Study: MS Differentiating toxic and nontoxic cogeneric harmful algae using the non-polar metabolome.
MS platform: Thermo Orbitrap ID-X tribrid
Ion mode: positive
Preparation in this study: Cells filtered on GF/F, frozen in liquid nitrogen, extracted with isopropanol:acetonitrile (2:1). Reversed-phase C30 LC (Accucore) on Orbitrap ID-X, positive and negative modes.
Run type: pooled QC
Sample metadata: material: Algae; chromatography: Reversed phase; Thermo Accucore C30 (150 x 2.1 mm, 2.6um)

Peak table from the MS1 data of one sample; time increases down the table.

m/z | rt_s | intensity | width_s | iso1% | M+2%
717.651 | 277 | 8.1e5 | 4 | 40 | -
1129.685 | 277 | 4.3e6 | 4 | 68 | 26
780.635 | 277 | 9.7e5 | 5 | 57 | 14
754.619 | 278 | 3.1e6 | 4 | 44 | 11
661.480 | 278 | 1.6e6 | 6 | 39 | -
684.556 | 278 | 1.1e6 | 6 | 47 | 12
756.556 | 279 | 3.0e6 | 5 | 56 | 12
797.589 | 279 | 7.5e5 | 5 | 48 | -
784.588 | 279 | 7.0e5 | 5 | 65 | -
632.525 | 280 | 3.5e6 | 5 | 46 | 10
806.614 | 280 | 1.0e6 | 5 | 53 | 14
737.512 | 280 | 3.8e6 | 4 | 50 | 14
478.389 | 280 | 1.2e6 | 12 | 29 | -
637.480 | 280 | 7.7e5 | 5 | 45 | 10
492.405 | 281 | 6.2e5 | 12 | 30 | -
986.708 | 281 | 6.1e5 | 7 | 69 | 23
1004.755 | 281 | 5.7e5 | 4 | 81 | -
934.677 | 281 | 5.5e5 | 5 | 60 | -
550.629 | 281 | 3.7e6 | 4 | 39 | 8
436.342 | 281 | 1.4e6 | 11 | - | -
450.467 | 281 | 1.2e6 | 4 | 30 | -
1029.758 | 281 | 8.3e5 | 6 | 31 | -
707.703 | 282 | 8.6e5 | 7 | 54 | -
1028.755 | 282 | 7.9e5 | 7 | - | -
958.734 | 282 | 6.6e5 | 7 | - | -
508.582 | 282 | 6.2e5 | 4 | 43 | -
649.588 | 282 | 1.4e6 | 4 | 46 | 7
691.635 | 282 | 9.9e5 | 4 | 38 | 11
626.512 | 283 | 4.3e6 | 4 | 43 | 8
949.605 | 283 | 1.7e6 | 4 | 56 | 18
1138.956 | 283 | 1.1e6 | 3 | 68 | -
749.677 | 283 | 1.0e6 | 6 | 54 | 13
541.586 | 283 | 8.8e5 | 2 | - | -
958.677 | 283 | 8.4e5 | 7 | 66 | 21
535.433 | 283 | 4.2e6 | 4 | 32 | 7
1047.878 | 283 | 3.2e6 | 3 | 73 | 23
530.478 | 283 | 8.5e5 | 4 | 42 | -
413.266 | 283 | 5.6e5 | 10 | 26 | -
775.693 | 285 | 1.6e6 | 6 | 52 | 12
780.575 | 285 | 1.5e6 | 6 | 50 | 13
499.539 | 285 | 1.1e6 | 3 | - | -
987.904 | 285 | 8.2e5 | 4 | 59 | 23
602.481 | 285 | 7.2e5 | 4 | - | -
475.460 | 286 | 1.6e6 | 5 | 29 | -
1123.909 | 286 | 5.7e5 | 3 | 90 | 33
526.567 | 286 | 1.3e6 | 4 | 38 | -
843.755 | 286 | 1.2e6 | 5 | 50 | 16
497.515 | 286 | 1.2e6 | 4 | 27 | -
936.270 | 286 | 1.1e6 | 5 | 84 | 52
1063.935 | 286 | 6.6e5 | 4 | 99 | -
949.569 | 286 | 6.3e5 | 7 | 67 | -
498.536 | 287 | 3.7e6 | 4 | - | -
880.666 | 287 | 3.0e6 | 5 | 71 | 21
1117.985 | 287 | 1.2e6 | 3 | 76 | 35
993.053 | 287 | 9.4e5 | 4 | 82 | 18
777.549 | 287 | 5.7e5 | 4 | 55 | -
710.572 | 287 | 4.1e6 | 4 | 49 | 11
806.591 | 287 | 4.0e6 | 4 | 45 | 9
772.594 | 287 | 2.0e6 | 6 | 38 | 15
688.551 | 287 | 1.5e6 | 4 | 48 | 12
1199.940 | 287 | 1.2e6 | 4 | 82 | 34
634.541 | 287 | 1.2e6 | 4 | 40 | 13
1041.953 | 287 | 9.1e5 | 3 | 67 | 32
665.514 | 287 | 8.1e5 | 4 | 65 | -
693.507 | 287 | 6.1e5 | 3 | 45 | -
589.483 | 288 | 1.2e6 | 4 | 30 | -
1275.972 | 288 | 1.1e6 | 4 | 75 | 35
571.472 | 288 | 6.2e5 | 4 | 36 | -
716.583 | 288 | 6.0e5 | 5 | 42 | -
786.601 | 288 | 7.5e5 | 4 | 66 | -
1203.029 | 288 | 7.4e5 | 3 | 80 | -
566.598 | 289 | 1.2e6 | 4 | 51 | -
1344.987 | 289 | 1.1e6 | 3 | 92 | 53
1225.956 | 289 | 7.7e5 | 4 | 81 | -
580.614 | 289 | 7.6e5 | 4 | - | -
1583.145 | 289 | 7.1e5 | 3 | 105 | 84
1102.850 | 289 | 6.1e5 | 4 | 63 | -
1778.372 | 289 | 6.1e5 | 3 | 100 | 69
779.593 | 290 | 4.6e6 | 6 | - | -
1268.956 | 290 | 1.1e6 | 4 | 112 | 37
1273.911 | 290 | 1.0e6 | 4 | 99 | 62
1349.943 | 290 | 8.0e5 | 2 | 79 | -
767.584 | 291 | 3.1e6 | 6 | 15 | -
721.507 | 291 | 1.1e6 | 6 | - | -
173.449 | 291 | 8.1e5 | 6 | - | -
660.556 | 291 | 7.3e5 | 6 | 47 | -
1294.972 | 291 | 2.5e6 | 4 | 90 | 41
1141.940 | 291 | 2.4e6 | 4 | 70 | 32
747.662 | 291 | 2.4e6 | 6 | 54 | 13
722.528 | 291 | 1.3e6 | 6 | 54 | -
792.606 | 291 | 9.9e5 | 5 | 45 | 17
1369.938 | 291 | 7.0e5 | 4 | - | -
706.496 | 291 | 6.6e5 | 5 | - | -
685.436 | 292 | 4.2e6 | 6 | 52 | 13
707.492 | 292 | 3.1e6 | 6 | - | -
637.480 | 292 | 2.8e6 | 6 | 47 | 12
1347.882 | 292 | 1.7e6 | 4 | 84 | 39
780.597 | 292 | 1.4e6 | 6 | 21 | -
615.499 | 292 | 8.0e5 | 5 | - | -
173.448 | 292 | 6.9e5 | 4 | - | -
